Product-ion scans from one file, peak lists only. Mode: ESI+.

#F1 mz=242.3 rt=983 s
peak(111.9, 6) peak(129.0, 5) peak(151.0, 3)
peak(151.9, 5) peak(153.0, 6) peak(167.9, 12)
peak(180.9, 3) peak(210.0, 3) peak(215.0, 4)
peak(223.0, 36) peak(224.0, 17) peak(225.1, 100)
peak(226.1, 22)

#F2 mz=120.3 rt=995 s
peak(57.8, 34) peak(58.8, 100) peak(59.8, 59)
peak(72.9, 10) peak(73.9, 68) peak(93.0, 5)
peak(101.9, 75) peak(102.8, 3) peak(107.8, 11)

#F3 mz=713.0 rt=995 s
peak(393.1, 5) peak(544.1, 5) peak(550.3, 5)
peak(566.1, 11) peak(582.1, 8) peak(583.1, 6)
peak(584.2, 8) peak(597.1, 5) peak(599.4, 6)
peak(621.4, 8) peak(639.9, 6) peak(647.3, 5)
peak(653.2, 9) peak(665.3, 6) peak(667.3, 100)
peak(668.2, 32) peak(669.2, 17) peak(681.2, 6)
peak(693.3, 56) peak(694.4, 70) peak(695.3, 42)
peak(696.3, 12)

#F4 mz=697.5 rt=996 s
peak(359.2, 27) peak(375.1, 17) peak(377.0, 19)
peak(440.1, 15) peak(528.2, 41) peak(530.3, 20)
peak(549.2, 20) peak(550.2, 23) peak(567.0, 19)
peak(568.2, 21) peak(569.2, 15) peak(622.0, 15)
peak(636.1, 17) peak(651.0, 15) peak(652.3, 78)
peak(653.2, 43) peak(654.4, 19) peak(667.2, 14)
peak(678.2, 100) peak(679.1, 98) peak(680.1, 79)
peak(681.2, 17)

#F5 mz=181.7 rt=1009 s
peak(111.9, 3) peak(136.0, 25) peak(153.1, 11)
peak(160.5, 4) peak(162.9, 7) peak(164.0, 8)
peak(165.0, 100)

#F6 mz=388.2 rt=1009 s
peak(117.9, 7) peak(207.9, 100) peak(226.9, 5)
peak(268.2, 4) peak(270.1, 15) peak(271.1, 14)
peak(272.0, 6) peak(273.0, 9) peak(290.1, 4)
peak(297.5, 4) peak(298.1, 5) peak(328.0, 12)
peak(343.0, 8) peak(344.0, 19) peak(345.1, 5)
peak(352.1, 3) peak(359.9, 4) peak(369.2, 14)
peak(370.1, 29) peak(371.1, 15) peak(372.1, 4)

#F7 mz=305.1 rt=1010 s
peak(173.9, 6) peak(176.0, 33) peak(215.0, 5)
peak(244.1, 8) peak(245.0, 100) peak(246.0, 11)
peak(247.0, 5) peak(256.1, 7) peak(257.1, 16)
peak(258.0, 11) peak(258.9, 21) peak(260.0, 5)
peak(262.1, 65) peak(263.0, 11) peak(276.0, 19)
peak(282.1, 6) peak(286.1, 19) peak(287.1, 51)
peak(288.1, 24) peak(295.0, 6) peak(295.6, 100)
peak(296.5, 6)

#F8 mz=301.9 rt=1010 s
peak(151.9, 7) peak(171.9, 35) peak(256.1, 4)
peak(258.1, 9) peak(276.1, 4) peak(280.9, 8)
peak(283.0, 16) peak(284.1, 5) peak(286.1, 5)
peak(287.0, 7) peak(293.6, 10) peak(294.5, 100)

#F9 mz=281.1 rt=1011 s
peak(230.8, 22) peak(232.2, 5) peak(233.1, 57)
peak(242.3, 43) peak(249.0, 25) peak(250.2, 27)
peak(255.5, 12) peak(256.4, 37) peak(257.1, 19)
peak(258.0, 39) peak(258.5, 18) peak(264.5, 67)
peak(265.4, 81) peak(267.6, 5) peak(271.0, 49)
peak(272.0, 100) peak(272.5, 28) peak(273.0, 58)
peak(273.6, 57)

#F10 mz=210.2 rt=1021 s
peak(69.7, 3) peak(83.9, 9) peak(110.0, 4)
peak(124.9, 13) peak(125.9, 5) peak(136.0, 9)
peak(150.9, 3) peak(152.9, 5) peak(163.9, 14)
peak(164.8, 5) peak(165.9, 30) peak(167.0, 6)
peak(168.0, 3) peak(169.0, 6) peak(181.0, 100)
peak(182.0, 27) peak(183.0, 12) peak(191.0, 15)
peak(191.9, 75) peak(192.9, 19) peak(199.9, 3)

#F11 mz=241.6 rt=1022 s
peak(111.8, 4) peak(129.0, 4) peak(150.8, 15)
peak(152.9, 4) peak(180.8, 12) peak(223.0, 10)
peak(224.0, 15) peak(225.1, 100)

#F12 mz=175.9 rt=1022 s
peak(59.8, 38) peak(83.9, 22) peak(111.9, 9)
peak(115.9, 32) peak(128.9, 14) peak(130.0, 43)
peak(131.9, 4) peak(140.0, 3) peak(146.9, 5)
peak(157.0, 100) peak(157.9, 70) peak(158.9, 15)
peak(163.4, 5) peak(165.8, 4) peak(166.5, 3)

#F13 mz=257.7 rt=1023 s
peak(139.9, 100) peak(166.8, 4) peak(198.0, 8)
peak(210.0, 24) peak(213.0, 4) peak(239.1, 6)
peak(240.0, 11) peak(241.1, 5) peak(242.9, 37)

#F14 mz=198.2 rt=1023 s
peak(99.0, 9) peak(112.0, 7) peak(128.1, 11)
peak(131.9, 4) peak(137.1, 27) peak(139.1, 7)
peak(141.0, 31) peak(154.1, 13) peak(155.1, 36)
peak(166.1, 4) peak(167.0, 7) peak(168.2, 11)
peak(169.0, 76) peak(170.0, 100) peak(171.0, 22)
peak(180.1, 41) peak(181.0, 13)

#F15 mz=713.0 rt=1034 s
peak(509.0, 5) peak(528.1, 6) peak(544.2, 7)
peak(546.0, 7) peak(565.1, 8) peak(566.1, 9)
peak(582.2, 9) peak(596.3, 5) peak(597.2, 8)
peak(621.4, 6) peak(638.2, 7) peak(639.1, 8)
peak(649.4, 9) peak(652.3, 8) peak(667.2, 100)
peak(668.2, 30) peak(669.2, 19) peak(683.3, 5)
peak(693.3, 55) peak(694.3, 52) peak(695.2, 34)
peak(696.2, 20)

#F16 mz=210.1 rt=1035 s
peak(69.8, 5) peak(83.9, 8) peak(93.0, 5)
peak(110.0, 6) peak(124.9, 14) peak(130.0, 6)
peak(135.9, 15) peak(151.0, 17) peak(152.0, 5)
peak(152.9, 8) peak(164.0, 22) peak(165.0, 8)
peak(165.9, 43) peak(166.9, 7) peak(167.9, 6)
peak(169.0, 19) peak(181.0, 100) peak(182.0, 40)
peak(183.2, 9) peak(191.0, 28) peak(192.0, 100)
peak(193.0, 33)

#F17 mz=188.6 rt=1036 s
peak(86.0, 5) peak(96.0, 3) peak(123.9, 33)
peak(127.9, 6) peak(128.9, 10) peak(130.0, 5)
peak(142.0, 14) peak(143.0, 9) peak(144.0, 26)
peak(144.8, 3) peak(145.9, 88) peak(146.8, 17)
peak(158.8, 6) peak(159.9, 15) peak(169.9, 100)
peak(171.0, 25) peak(172.1, 11) peak(178.8, 7)

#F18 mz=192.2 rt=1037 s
peak(147.0, 6) peak(162.2, 42) peak(162.9, 15)
peak(165.0, 20) peak(183.2, 100) peak(184.0, 11)

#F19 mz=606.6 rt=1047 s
peak(330.1, 32) peak(331.0, 7) peak(332.0, 3)
peak(345.0, 3) peak(348.0, 17) peak(349.0, 3)
peak(355.0, 10) peak(557.0, 4) peak(560.1, 8)
peak(561.1, 4) peak(572.1, 5) peak(587.0, 100)
peak(588.0, 59) peak(589.1, 22) peak(590.1, 6)

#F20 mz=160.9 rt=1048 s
peak(59.9, 9) peak(81.0, 5) peak(83.8, 100)
peak(86.1, 4) peak(89.9, 24) peak(101.0, 13)
peak(102.0, 6) peak(104.9, 11) peak(114.0, 12)
peak(115.0, 8) peak(115.9, 11) peak(118.0, 12)
peak(119.0, 14) peak(129.9, 50) peak(132.0, 13)
peak(133.0, 27) peak(139.7, 3) peak(143.0, 36)
peak(144.1, 24) peak(146.3, 3) peak(151.4, 10)
peak(152.2, 17)

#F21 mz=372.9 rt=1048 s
peak(117.9, 23) peak(119.0, 7) peak(191.9, 52)
peak(211.1, 7) peak(254.1, 51) peak(255.1, 100)
peak(256.2, 4) peak(257.1, 6) peak(281.9, 14)
peak(282.7, 3) peak(328.1, 5) peak(329.1, 9)
peak(343.3, 4) peak(344.8, 4) peak(354.2, 8)
peak(355.1, 12) peak(356.2, 4)

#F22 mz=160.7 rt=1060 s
peak(59.9, 14) peak(83.9, 100) peak(89.7, 17)
peak(98.9, 4) peak(100.0, 6) peak(100.8, 16)
peak(101.9, 4) peak(113.0, 5) peak(114.0, 19)
peak(114.9, 11) peak(115.9, 12) peak(118.0, 11)
peak(118.9, 3) peak(129.9, 41) peak(130.8, 4)
peak(131.9, 11) peak(132.8, 25) peak(142.0, 7)
peak(142.9, 33) peak(144.0, 25) peak(151.5, 11)
peak(152.2, 9)

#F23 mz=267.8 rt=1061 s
peak(121.9, 4) peak(135.9, 5) peak(164.8, 82)
peak(176.9, 7) peak(180.9, 16) peak(191.9, 3)
peak(203.0, 100) peak(203.9, 13) peak(207.0, 4)
peak(208.2, 5) peak(208.9, 28) peak(223.1, 4)
peak(224.1, 37) peak(226.0, 5) peak(237.2, 5)
peak(249.0, 33) peak(250.0, 23) peak(257.9, 4)

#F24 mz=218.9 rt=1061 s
peak(74.1, 15) peak(89.9, 32) peak(100.8, 16)
peak(102.1, 16) peak(104.0, 5) peak(108.0, 6)
peak(118.1, 15) peak(119.0, 88) peak(129.2, 5)
peak(143.0, 8) peak(158.0, 23) peak(159.1, 21)
peak(159.8, 41) peak(161.9, 11) peak(172.0, 7)
peak(173.2, 14) peak(175.0, 100) peak(176.0, 10)
peak(182.3, 18) peak(187.1, 24) peak(199.7, 30)
peak(201.0, 96)

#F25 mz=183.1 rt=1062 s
peak(95.9, 4) peak(115.1, 4) peak(138.0, 5)
peak(144.0, 9) peak(146.9, 20) peak(152.4, 39)
peak(153.0, 100) peak(153.7, 13) peak(162.0, 6)
peak(168.2, 18) peak(173.9, 40) peak(174.5, 55)
peak(175.1, 9)

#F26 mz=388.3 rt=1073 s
peak(118.1, 10) peak(207.9, 100) peak(211.2, 4)
peak(227.1, 11) peak(251.0, 4) peak(256.1, 4)
peak(270.1, 19) peak(271.1, 14) peak(272.1, 5)
peak(273.2, 4) peak(274.2, 5) peak(297.9, 5)
peak(298.9, 3) peak(327.9, 15) peak(343.0, 9)
peak(344.0, 9) peak(345.1, 7) peak(351.1, 4)
peak(369.1, 18) peak(370.1, 29) peak(371.1, 18)
peak(372.1, 6)

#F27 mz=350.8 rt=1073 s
peak(170.0, 13) peak(208.1, 6) peak(229.9, 21)
peak(235.1, 9) peak(236.1, 9) peak(252.2, 5)
peak(253.1, 5) peak(254.1, 62) peak(259.9, 16)
peak(261.0, 5) peak(272.0, 7) peak(288.1, 6)
peak(290.0, 100) peak(291.1, 5) peak(297.2, 5)
peak(306.2, 8) peak(314.0, 8) peak(315.2, 23)
peak(320.1, 4) peak(332.1, 69) peak(333.1, 38)
peak(334.2, 17)

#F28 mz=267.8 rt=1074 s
peak(121.9, 4) peak(164.9, 66) peak(177.1, 4)
peak(181.0, 12) peak(191.9, 3) peak(203.0, 100)
peak(204.0, 11) peak(208.8, 26) peak(224.0, 26)
peak(226.1, 4) peak(239.1, 3) peak(249.0, 31)
peak(250.1, 17)

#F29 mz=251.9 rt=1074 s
peak(83.8, 19) peak(109.9, 13) peak(119.0, 20)
peak(137.9, 11) peak(148.9, 57) peak(164.9, 24)
peak(165.9, 65) peak(178.0, 15) peak(185.0, 65)
peak(191.0, 35) peak(191.9, 12) peak(192.9, 38)
peak(200.9, 24) peak(205.2, 12) peak(207.1, 25)
peak(208.0, 95) peak(209.1, 16) peak(223.0, 100)
peak(224.1, 13) peak(233.0, 50) peak(234.1, 88)
peak(235.0, 69)

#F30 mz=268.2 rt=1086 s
peak(121.9, 4) peak(135.9, 5) peak(164.9, 87)
peak(176.9, 5) peak(177.9, 4) peak(180.9, 18)
peak(203.0, 100) peak(204.0, 10) peak(206.9, 4)
peak(208.0, 5) peak(209.0, 39) peak(221.1, 4)
peak(222.1, 4) peak(223.1, 4) peak(223.9, 39)
peak(226.0, 4) peak(237.2, 4) peak(249.0, 32)
peak(250.0, 28) peak(251.1, 5) peak(258.0, 4)

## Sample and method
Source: Streptomyces roseosporus
Instrument: LTQ FT
Medium: agar medium
Time: day 3
Method: nanoDESI-MS, LTQ FT
Material: colony on agar
Treatment: untreated control
Extract: polar
Project: Streptomyces roseosporus vs. bacterial signaling metabolite
MassIVE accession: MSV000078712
